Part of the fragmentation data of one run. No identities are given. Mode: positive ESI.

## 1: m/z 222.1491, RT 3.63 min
mz|Intensity
79.054|0.03
80.050|0.03
99.044|0.06
106.065|0.05
107.086|0.03
108.081|0.16
122.096|0.07
124.112|0.02
133.065|0.03
150.092|0.30
162.091|0.02
176.070|0.03
176.106|0.03
176.143|0.03
179.107|0.07
190.086|0.02
194.117|0.02
194.154|0.06
204.102|0.06
204.138|0.11
205.123|0.02
222.149|1.00

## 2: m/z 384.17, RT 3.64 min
mz|Intensity
173.096|0.26
257.117|0.28
274.110|0.24
275.128|0.22
285.112|0.34
292.119|0.26
302.105|0.30
303.086|0.25
303.122|0.64
313.106|0.23
320.115|0.47
321.096|0.26
321.136|0.39
331.118|0.59
338.125|0.30
348.106|0.33
348.147|0.23
349.093|0.39
349.130|0.88
366.117|0.79
366.157|0.38
367.142|1.00

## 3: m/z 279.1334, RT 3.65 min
mz|Intensity
124.076|0.04
149.024|0.06
173.096|0.02
187.111|0.02
191.118|0.02
205.097|0.02
215.107|0.02
216.102|0.02
219.116|0.03
229.098|0.15
233.131|0.07
234.112|0.05
243.111|0.03
244.097|0.03
247.108|0.18
247.145|0.02
251.140|0.03
261.087|0.03
261.124|0.50
261.157|0.02
262.107|0.03
279.133|1.00

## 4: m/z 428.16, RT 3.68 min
mz|Intensity
227.107|0.25
229.123|0.22
241.086|0.25
273.112|0.25
283.096|0.23
285.112|0.28
301.107|0.47
311.127|0.25
319.119|0.26
329.101|0.44
329.138|0.35
347.112|0.50
347.150|0.33
357.097|0.28
357.133|0.24
365.125|0.74
375.104|0.70
375.150|0.49
393.115|1.00
393.157|0.42
410.143|0.25
411.125|0.59

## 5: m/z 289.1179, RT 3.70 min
mz|Intensity
198.113|0.09
257.128|0.14
271.108|1.00
289.118|0.48

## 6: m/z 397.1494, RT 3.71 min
mz|Intensity
201.091|0.41
213.091|0.37
215.108|0.43
227.107|0.38
245.117|0.37
255.101|0.50
259.095|0.41
269.117|0.53
273.112|0.55
287.096|0.40
287.129|0.38
315.085|0.37
315.122|0.84
333.098|0.50
333.134|0.93
343.119|0.47
351.145|0.41
361.131|0.90
379.104|0.48
379.148|0.87
380.139|0.55
397.155|1.00

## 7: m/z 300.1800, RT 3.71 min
mz|Intensity
86.097|0.05
87.044|0.08
116.107|0.05
136.040|0.04
151.039|0.04
180.139|0.04
190.123|0.04
208.133|0.10
268.154|1.00
282.170|0.04
300.180|0.62

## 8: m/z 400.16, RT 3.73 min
mz|Intensity
99.044|0.36
189.092|0.18
227.107|0.18
231.103|0.18
257.117|0.20
259.097|0.22
273.113|0.26
291.123|0.23
301.108|0.43
301.144|0.23
305.102|0.24
319.118|0.70
319.155|0.19
329.102|0.23
337.129|0.44
347.113|0.61
347.150|0.28
365.124|1.00
365.162|0.39
382.148|0.24
383.133|0.60
400.160|0.30

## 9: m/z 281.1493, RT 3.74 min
mz|Intensity
83.049|0.05
85.065|0.07
87.044|0.12
89.060|0.30
124.076|0.13
127.075|0.82
133.086|0.31
147.080|0.07
157.086|0.19
161.097|0.06
175.074|0.07
192.102|0.07
231.114|0.09
235.097|0.06
235.144|0.08
236.128|0.09
249.123|0.37
253.155|0.07
263.100|0.09
263.150|0.24
264.123|0.13
281.150|1.00

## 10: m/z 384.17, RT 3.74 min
mz|Intensity
215.107|0.20
229.122|0.25
241.122|0.20
246.116|0.20
257.117|0.19
274.111|0.16
285.112|0.35
303.123|0.49
306.097|0.22
320.115|0.30
321.096|0.21
321.134|0.41
331.117|0.50
338.124|0.27
339.155|0.18
348.108|0.29
348.146|0.26
349.092|0.24
349.129|1.00
366.115|0.67
366.156|0.37
367.141|0.82

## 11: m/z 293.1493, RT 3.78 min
mz|Intensity
95.049|0.07
124.076|0.06
136.076|0.09
138.091|0.04
157.102|0.04
187.111|0.06
202.123|0.05
204.138|0.05
206.105|0.04
213.091|0.05
216.102|0.06
230.117|0.07
234.113|0.04
247.144|0.09
248.128|0.20
258.113|0.04
261.123|0.15
265.155|0.04
275.102|0.09
275.138|0.22
276.123|0.13
293.150|1.00

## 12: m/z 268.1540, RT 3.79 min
mz|Intensity
81.070|0.03
86.097|0.07
109.052|0.03
109.065|0.02
116.107|0.06
123.080|0.04
136.039|0.07
138.055|0.02
151.039|0.07
153.055|0.02
162.128|0.03
176.071|0.03
180.065|0.02
180.138|0.09
190.123|0.06
208.133|0.11
209.141|0.04
218.118|0.02
236.128|0.02
250.107|0.04
250.144|0.02
268.154|1.00

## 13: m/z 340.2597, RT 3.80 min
mz|Intensity
96.081|0.23
113.107|0.10
114.091|0.21
209.165|0.49
226.192|0.06
227.176|0.23
276.124|0.03
280.882|0.05
294.135|0.03
304.120|0.03
305.139|0.04
322.129|0.10
322.172|0.05
322.249|1.00
323.114|0.04
340.259|0.84

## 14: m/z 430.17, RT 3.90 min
mz|Intensity
86.097|0.21
257.118|0.20
271.096|0.18
275.127|0.16
285.111|0.26
289.107|0.26
303.122|0.30
313.105|0.22
317.103|0.26
321.097|0.15
321.133|0.24
331.118|0.47
331.153|0.21
335.113|0.20
349.091|0.20
349.129|0.53
359.112|0.39
367.102|0.20
367.141|0.35
377.124|0.77
395.133|1.00
413.146|0.35

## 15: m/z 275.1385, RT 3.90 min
mz|Intensity
105.070|0.02
107.086|0.02
109.065|0.02
110.060|0.02
146.060|0.03
150.092|0.01
157.101|0.01
159.080|0.02
159.117|0.02
173.097|0.01
175.087|0.04
214.123|0.17
215.106|0.07
229.099|0.01
229.120|0.02
230.117|0.02
231.114|0.06
243.112|0.02
257.095|0.04
257.129|0.10
258.112|0.16
275.139|1.00

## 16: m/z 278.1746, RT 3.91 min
mz|Intensity
91.054|0.01
102.055|0.09
137.096|0.01
142.086|0.01
160.112|0.01
162.091|0.01
175.136|0.02
188.143|0.03
216.102|0.01
218.082|0.01
218.118|0.01
218.154|0.01
232.098|0.01
232.134|0.03
232.169|0.05
246.112|0.01
250.143|0.03
260.059|0.02
260.093|0.02
260.127|0.03
260.165|0.02
278.175|1.00

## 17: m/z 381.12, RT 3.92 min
mz|Intensity
171.117|0.34
173.096|0.41
201.091|0.45
215.107|0.42
227.107|0.39
229.121|0.45
243.101|0.48
257.116|0.38
271.095|0.35
271.132|0.34
299.128|0.55
317.102|0.76
317.140|0.81
327.123|0.36
335.113|0.50
335.151|0.43
345.097|0.38
345.136|0.69
349.139|0.38
363.105|0.66
363.152|0.86
381.118|1.00

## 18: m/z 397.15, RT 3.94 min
mz|Intensity
173.096|0.41
203.107|0.40
215.107|0.38
227.107|0.49
245.117|0.38
259.095|0.35
269.117|0.47
273.113|0.47
287.092|0.40
287.128|0.52
301.107|0.46
315.086|0.38
315.123|0.83
319.121|0.37
333.097|0.46
333.135|0.84
343.119|0.36
351.147|0.48
361.130|0.71
379.144|1.00
380.135|0.40
397.152|0.71

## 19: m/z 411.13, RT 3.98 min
mz|Intensity
199.111|0.57
213.091|0.59
215.107|0.58
217.087|0.54
227.107|0.65
241.122|0.62
255.102|0.73
283.097|0.63
301.107|0.67
301.143|0.58
313.200|0.62
319.118|0.62
329.108|0.95
329.133|0.95
347.111|1.00
347.151|0.77
365.120|0.59
375.109|0.70
375.150|0.91
393.121|0.90
393.169|0.90
411.124|0.63

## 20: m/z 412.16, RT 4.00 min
mz|Intensity
199.112|0.21
227.107|0.21
243.102|0.22
257.118|0.19
285.111|0.25
303.122|0.21
313.107|0.35
313.144|0.23
317.105|0.20
331.118|0.65
341.139|0.25
348.112|0.18
349.130|0.58
359.112|0.52
359.149|0.42
367.146|0.17
376.143|0.27
377.124|1.00
377.162|0.30
394.153|0.61
395.131|0.73
395.175|0.23

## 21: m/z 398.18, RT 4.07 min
mz|Intensity
271.097|0.24
271.132|0.30
273.113|0.23
289.107|0.25
299.128|0.45
303.086|0.22
317.102|0.45
317.138|0.53
327.123|0.22
334.135|0.30
335.112|0.45
335.151|0.29
345.097|0.40
345.134|0.63
352.141|0.26
362.125|0.30
363.107|0.64
363.145|1.00
380.132|0.65
381.112|0.50
381.162|0.58
398.184|0.42

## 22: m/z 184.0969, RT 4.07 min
mz|Intensity
110.060|0.07
122.097|0.03
124.076|1.00
138.091|0.23
166.086|0.27
184.097|0.60

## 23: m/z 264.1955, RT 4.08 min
mz|Intensity
81.070|0.01
91.054|0.07
93.070|0.01
98.096|0.07
105.070|0.01
107.086|0.06
121.101|0.21
123.117|0.03
124.112|0.11
149.096|0.05
167.107|0.05
172.134|0.03
204.103|0.01
218.082|0.01
218.119|0.01
220.206|0.03
246.076|0.01
246.112|0.02
246.149|0.01
246.186|0.01
264.196|1.00

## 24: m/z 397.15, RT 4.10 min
mz|Intensity
213.092|0.43
215.107|0.44
227.107|0.54
241.123|0.44
245.118|0.40
255.101|0.47
259.095|0.55
269.117|0.49
273.113|0.61
287.128|0.66
297.112|0.48
301.108|0.56
315.123|0.76
319.119|0.44
333.097|0.49
333.135|0.94
343.118|0.46
351.151|0.46
361.131|0.74
362.130|0.38
379.144|0.89
397.147|1.00

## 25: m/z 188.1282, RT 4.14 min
mz|Intensity
79.055|0.07
83.086|0.09
93.070|0.04
97.101|0.26
107.086|0.29
124.112|0.12
125.096|0.34
135.081|0.25
142.123|0.20
152.107|0.10
153.091|0.20
161.071|0.03
170.118|1.00
170.154|0.03
171.101|0.03

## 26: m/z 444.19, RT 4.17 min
mz|Intensity
257.117|0.22
285.111|0.26
299.127|0.27
303.122|0.35
317.102|0.25
317.138|0.28
327.123|0.24
331.118|0.25
345.133|0.54
349.130|0.30
363.107|0.35
363.145|0.56
373.128|0.37
381.112|0.30
381.160|0.30
391.099|0.24
391.140|0.85
409.108|0.33
409.155|1.00
427.117|0.21
427.160|0.32
444.192|0.40

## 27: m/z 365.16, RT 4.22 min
mz|Intensity
157.101|0.41
199.112|0.40
211.112|0.47
213.092|0.47
213.128|0.40
227.107|0.54
229.122|0.46
241.121|0.44
255.102|0.54
255.138|0.44
259.095|0.40
273.113|0.71
283.133|0.51
301.108|0.65
301.144|0.81
319.118|0.69
319.155|0.40
329.141|0.66
333.109|0.60
333.143|0.51
347.112|0.89
347.157|1.00

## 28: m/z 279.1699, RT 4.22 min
mz|Intensity
86.097|0.12
120.081|1.00
132.102|0.03
279.171|0.10

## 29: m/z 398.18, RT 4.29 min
mz|Intensity
173.096|0.23
229.122|0.22
257.117|0.25
271.132|0.31
289.144|0.21
299.128|0.44
316.124|0.20
317.103|0.25
317.138|0.68
320.114|0.22
327.123|0.22
334.131|0.38
335.112|0.35
335.150|0.46
345.096|0.26
345.134|0.75
362.125|0.26
363.107|0.55
363.145|1.00
380.133|0.46
381.117|0.48
381.159|0.78

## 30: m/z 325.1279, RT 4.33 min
mz|Intensity
81.070|0.61
89.060|1.00
99.080|0.89
103.039|0.51
133.086|0.95
143.107|0.41
159.117|0.35
173.096|0.37
201.092|0.37
205.086|0.36
215.107|0.42
219.101|0.44
233.116|0.43
243.102|0.42
247.095|0.36
261.111|0.60
279.122|0.52
289.107|0.47
289.144|0.35
307.121|0.75
307.157|0.48
325.131|0.99

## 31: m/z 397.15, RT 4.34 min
mz|Intensity
213.091|0.48
227.107|0.52
229.123|0.38
231.102|0.42
241.122|0.44
245.117|0.45
259.132|0.38
269.117|0.49
273.112|0.62
287.128|0.80
297.112|0.41
301.107|0.47
305.136|0.38
315.123|0.92
319.120|0.42
333.134|1.00
343.118|0.39
351.145|0.49
361.128|0.88
379.140|0.97
380.133|0.38
397.147|0.98

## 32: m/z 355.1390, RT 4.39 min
mz|Intensity
81.070|0.29
87.044|0.23
89.060|1.00
99.080|0.59
133.086|0.37
143.107|0.53
173.096|0.19
177.113|0.22
187.112|0.18
195.123|0.29
203.107|0.20
217.123|0.20
231.101|0.23
245.117|0.26
259.095|0.18
273.112|0.28
291.122|0.37
309.132|0.18
319.118|0.29
337.129|0.31
338.126|0.16
355.136|0.27

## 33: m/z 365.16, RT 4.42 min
mz|Intensity
145.101|0.20
199.111|0.26
201.091|0.22
213.092|0.21
213.127|0.20
227.107|0.24
241.122|0.25
245.117|0.20
255.138|0.21
259.095|0.20
273.112|0.31
283.132|0.30
301.107|0.45
301.143|0.39
319.121|0.34
319.157|0.36
329.102|0.25
329.139|0.44
333.144|0.27
347.115|0.45
347.154|0.57
365.165|1.00

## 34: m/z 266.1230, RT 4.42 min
mz|Intensity
129.018|1.00
147.029|0.06
157.013|0.04
185.081|0.70
203.091|0.19

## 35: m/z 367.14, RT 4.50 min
mz|Intensity
171.117|0.30
173.097|0.33
187.112|0.30
199.112|0.27
201.091|0.37
213.127|0.33
215.107|0.35
229.122|0.44
239.107|0.29
243.101|0.39
257.117|0.54
261.113|0.40
275.128|0.47
285.112|0.51
285.149|0.33
289.108|0.33
303.123|0.74
321.135|0.47
331.118|0.59
331.156|0.44
349.132|0.73
367.139|1.00

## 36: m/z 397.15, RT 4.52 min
mz|Intensity
147.081|0.38
157.102|0.36
215.107|0.39
227.107|0.54
229.121|0.43
231.101|0.37
241.122|0.43
245.116|0.42
255.101|0.39
269.116|0.50
271.133|0.39
273.111|0.68
287.127|0.61
301.106|0.42
305.138|0.36
315.122|0.84
319.118|0.38
333.133|1.00
351.145|0.55
361.128|0.82
379.139|0.96
397.145|0.74

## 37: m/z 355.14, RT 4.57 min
mz|Intensity
109.065|0.42
145.102|0.40
157.102|0.40
173.097|0.43
187.111|0.39
189.091|0.50
203.106|0.55
217.087|0.42
217.122|0.43
231.102|0.62
245.116|0.47
249.111|0.46
259.097|0.46
263.127|0.43
273.112|0.87
273.148|0.45
277.107|0.42
291.123|1.00
301.107|0.45
309.135|0.57
319.119|0.75
337.128|0.89

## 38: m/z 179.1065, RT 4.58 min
mz|Intensity
81.070|0.03
91.054|0.07
93.070|0.08
95.049|0.04
95.085|0.04
105.070|0.11
107.086|0.20
109.065|0.03
119.049|0.03
119.086|0.09
121.065|0.06
123.081|0.03
133.065|0.06
133.101|0.44
137.060|0.06
137.096|0.04
138.091|0.04
151.074|0.04
151.111|0.05
161.059|0.04
161.096|0.23
179.106|1.00

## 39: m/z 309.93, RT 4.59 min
mz|Intensity
246.113|0.04
264.124|0.04
264.868|1.00
292.119|0.07
292.155|0.04
309.925|0.63

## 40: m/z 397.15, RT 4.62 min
mz|Intensity
185.096|0.38
203.106|0.41
213.092|0.39
227.107|0.47
229.122|0.39
231.101|0.42
245.117|0.45
269.118|0.42
273.113|0.61
287.128|0.67
291.123|0.40
305.138|0.40
315.122|0.69
319.117|0.54
333.134|0.86
343.117|0.38
351.144|0.52
361.129|0.77
361.170|0.48
379.137|1.00
380.136|0.38
397.147|0.95

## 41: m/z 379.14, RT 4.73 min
mz|Intensity
183.117|0.26
211.111|0.26
227.107|0.42
241.122|0.44
243.138|0.28
245.117|0.27
255.102|0.27
269.117|0.38
271.133|0.25
273.112|0.39
287.128|0.48
297.112|0.35
297.148|0.31
301.109|0.30
315.122|0.63
315.159|0.47
333.134|0.53
343.119|0.38
343.153|0.35
361.129|0.69
361.168|0.53
379.137|1.00

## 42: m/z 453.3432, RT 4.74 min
mz|Intensity
83.086|0.02
100.112|0.26
111.044|0.02
127.087|0.02
128.071|0.03
139.087|0.03
140.071|0.01
182.154|0.08
209.165|0.29
210.149|0.25
226.192|0.10
227.176|0.02
228.159|0.02
308.268|0.01
326.280|0.05
335.244|0.01
336.228|0.10
417.323|0.02
435.333|0.34
453.344|1.00

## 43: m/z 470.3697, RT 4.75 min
mz|Intensity
100.112|0.14
182.154|0.04
209.165|0.18
210.149|0.16
226.192|0.07
326.280|0.04
336.228|0.07
435.333|0.26
453.344|1.00

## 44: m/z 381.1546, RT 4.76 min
mz|Intensity
157.101|0.31
173.096|0.28
185.096|0.30
187.112|0.33
189.091|0.27
201.091|0.29
211.112|0.33
213.127|0.32
215.105|0.28
229.122|0.43
243.138|0.38
253.122|0.33
257.117|0.46
271.133|0.52
275.128|0.29
289.144|0.38
299.127|0.68
317.138|0.78
335.150|0.49
345.134|0.68
363.143|0.75
381.157|1.00

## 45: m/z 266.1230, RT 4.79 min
mz|Intensity
111.008|0.04
129.018|1.00
139.003|0.30
147.029|0.29
157.013|0.68
175.024|0.06
185.081|0.30
203.091|0.11
213.076|0.09
231.086|0.09
249.096|0.05

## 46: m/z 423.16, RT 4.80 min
mz|Intensity
105.070|0.39
109.065|0.44
157.101|0.37
173.096|0.39
211.112|0.47
225.128|0.41
229.085|0.37
253.122|0.45
257.118|0.39
271.132|0.48
281.117|0.47
295.132|0.38
299.128|0.56
313.143|0.54
323.128|0.40
327.123|0.58
341.138|0.67
345.134|0.42
359.150|0.97
377.163|0.41
387.145|0.81
405.159|1.00

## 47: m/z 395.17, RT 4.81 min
mz|Intensity
173.096|0.55
199.111|0.43
215.107|0.51
241.122|0.42
243.101|0.44
243.138|0.53
253.123|0.47
257.117|0.44
271.132|0.51
285.112|0.50
285.148|0.64
313.107|0.43
313.143|0.70
317.140|0.42
331.118|0.88
331.154|0.73
341.139|0.46
349.126|0.58
359.111|0.50
359.150|0.82
377.115|0.69
377.167|1.00

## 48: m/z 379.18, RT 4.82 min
mz|Intensity
86.096|0.45
157.101|0.25
185.165|0.25
199.111|0.25
211.112|0.24
227.107|0.36
241.123|0.29
243.138|0.22
255.138|0.26
269.117|0.37
273.112|0.28
287.128|0.41
297.112|0.24
297.148|0.23
315.122|0.53
315.159|0.48
333.134|0.56
343.118|0.34
343.155|0.35
361.126|0.60
361.173|0.41
379.181|1.00

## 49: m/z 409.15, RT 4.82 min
mz|Intensity
173.097|0.27
211.112|0.26
215.107|0.26
239.106|0.24
241.122|0.26
243.101|0.28
253.124|0.24
257.117|0.32
271.134|0.28
285.112|0.37
299.127|0.42
303.122|0.28
317.139|0.29
327.123|0.38
331.118|0.30
345.133|0.65
349.129|0.26
363.147|0.40
373.124|0.40
377.126|0.24
391.135|0.55
409.147|1.00

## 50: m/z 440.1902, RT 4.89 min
mz|Intensity
239.108|0.20
253.122|0.26
295.132|0.19
299.127|0.20
313.142|0.32
317.138|0.22
331.117|0.21
331.155|0.27
341.138|0.53
345.132|0.31
359.110|0.32
359.149|0.63
363.145|0.20
369.133|0.28
377.121|0.23
377.160|0.44
387.144|0.71
405.116|0.33
405.158|1.00
422.188|0.20
423.171|0.68
440.193|0.53

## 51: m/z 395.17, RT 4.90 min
mz|Intensity
199.112|0.33
215.107|0.33
229.122|0.39
243.138|0.38
253.122|0.32
257.116|0.38
271.132|0.50
285.148|0.46
289.107|0.34
299.127|0.34
303.159|0.35
313.142|0.68
317.138|0.35
331.117|0.49
331.154|0.70
341.138|0.35
349.126|0.41
349.165|0.39
359.149|0.75
377.123|0.55
377.165|0.71
395.171|1.00

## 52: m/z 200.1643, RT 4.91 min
mz|Intensity
83.086|0.11
100.076|0.53
100.112|0.99
101.060|0.11
182.154|1.00
200.164|0.95

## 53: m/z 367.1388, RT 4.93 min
mz|Intensity
171.117|0.29
173.096|0.31
187.112|0.32
201.091|0.28
215.106|0.44
229.122|0.37
243.102|0.32
257.116|0.45
259.133|0.37
261.112|0.32
275.128|0.43
285.112|0.45
285.148|0.29
289.107|0.36
303.123|0.79
303.159|0.43
321.134|0.67
331.118|0.48
331.155|0.39
349.127|0.80
349.167|0.39
367.138|1.00

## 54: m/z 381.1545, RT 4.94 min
mz|Intensity
171.117|0.25
173.096|0.31
185.132|0.29
187.111|0.29
201.090|0.27
211.112|0.26
215.107|0.30
229.122|0.39
243.102|0.26
243.137|0.29
257.117|0.42
271.132|0.40
275.127|0.28
285.112|0.26
299.127|0.48
303.123|0.26
317.138|0.72
335.150|0.39
345.133|0.56
349.138|0.26
363.145|0.71
381.153|1.00

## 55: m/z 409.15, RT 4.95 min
mz|Intensity
119.086|0.25
211.112|0.29
215.107|0.29
227.107|0.26
229.122|0.36
243.101|0.32
257.118|0.27
271.133|0.30
285.112|0.36
299.127|0.45
303.122|0.40
317.139|0.40
327.122|0.36
327.159|0.31
331.118|0.31
345.134|0.57
345.171|0.30
363.142|0.46
373.124|0.39
373.172|0.26
391.142|0.57
409.145|1.00

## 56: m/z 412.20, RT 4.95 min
mz|Intensity
227.107|0.19
241.123|0.20
243.138|0.22
271.133|0.19
285.148|0.25
303.122|0.30
313.143|0.35
317.138|0.20
331.117|0.46
331.149|0.49
335.150|0.19
341.138|0.24
349.128|0.45
349.166|0.31
359.112|0.25
359.150|0.59
377.115|0.54
377.163|1.00
394.152|0.23
395.133|0.54
395.179|0.50
412.202|0.35

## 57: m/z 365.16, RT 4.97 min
mz|Intensity
171.117|0.29
183.117|0.24
185.096|0.24
199.111|0.30
213.128|0.28
227.107|0.30
229.122|0.26
241.123|0.36
255.138|0.33
259.095|0.25
259.132|0.26
273.148|0.36
283.133|0.39
287.128|0.28
301.108|0.38
301.143|0.64
319.117|0.28
319.155|0.50
329.138|0.52
333.144|0.27
347.152|0.69
365.161|1.00

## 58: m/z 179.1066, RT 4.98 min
mz|Intensity
91.054|0.06
93.070|0.08
95.049|0.04
95.086|0.04
105.070|0.15
107.086|0.20
109.065|0.04
119.049|0.05
119.086|0.10
121.064|0.05
124.076|0.06
133.064|0.05
133.101|0.49
135.117|0.04
137.060|0.05
137.096|0.05
151.076|0.08
151.112|0.06
161.060|0.07
161.096|0.25
161.108|0.04
179.106|1.00

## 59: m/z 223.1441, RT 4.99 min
mz|Intensity
94.065|0.07
95.049|1.00
111.092|0.63
112.076|0.39
129.102|0.05
206.118|0.07

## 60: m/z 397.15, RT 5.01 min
mz|Intensity
109.065|0.42
157.102|0.44
189.091|0.43
199.112|0.46
215.108|0.44
227.107|0.50
229.123|0.44
231.101|0.50
241.122|0.41
243.138|0.48
255.101|0.43
273.112|0.52
287.128|0.67
301.107|0.50
305.139|0.47
315.122|0.75
315.159|0.54
333.132|0.77
351.144|0.40
361.127|0.71
361.167|0.44
379.136|1.00

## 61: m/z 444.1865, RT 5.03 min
mz|Intensity
89.060|0.37
99.044|0.85
99.080|0.37
103.039|0.31
117.055|0.60
127.075|0.33
215.107|0.31
299.127|0.39
303.122|0.39
317.138|0.53
321.134|0.30
331.117|0.46
335.148|0.31
345.133|0.70
349.128|0.48
363.143|0.80
373.128|0.31
377.122|0.31
381.156|0.47
391.137|0.84
409.148|1.00
427.160|0.38

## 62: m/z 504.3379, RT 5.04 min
mz|Intensity
81.070|0.12
87.044|0.17
89.060|1.00
99.081|0.42
107.070|0.06
131.070|0.03
133.086|0.52
143.107|0.09
177.112|0.19
187.133|0.18
283.175|0.14
447.347|0.05
487.311|0.36

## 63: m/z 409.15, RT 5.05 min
mz|Intensity
157.101|0.23
173.096|0.26
187.112|0.28
229.123|0.24
239.106|0.24
253.122|0.28
271.132|0.26
281.117|0.28
285.112|0.35
299.127|0.38
303.122|0.26
313.143|0.23
317.139|0.31
327.122|0.32
327.159|0.27
331.117|0.30
345.134|0.48
363.141|0.41
373.127|0.46
391.134|0.56
391.188|0.34
409.145|1.00

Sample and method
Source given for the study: environmental samples
MS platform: Q Exactive
Preparation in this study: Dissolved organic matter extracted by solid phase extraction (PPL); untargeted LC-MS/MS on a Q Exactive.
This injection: setting: coral reef incubation experiment; material: coral reef dissolved organic matter (PPL extract); extract: solid phase extraction PPL
Title: Coral reef DOM - REACTOME Hawaii 2017
Accession: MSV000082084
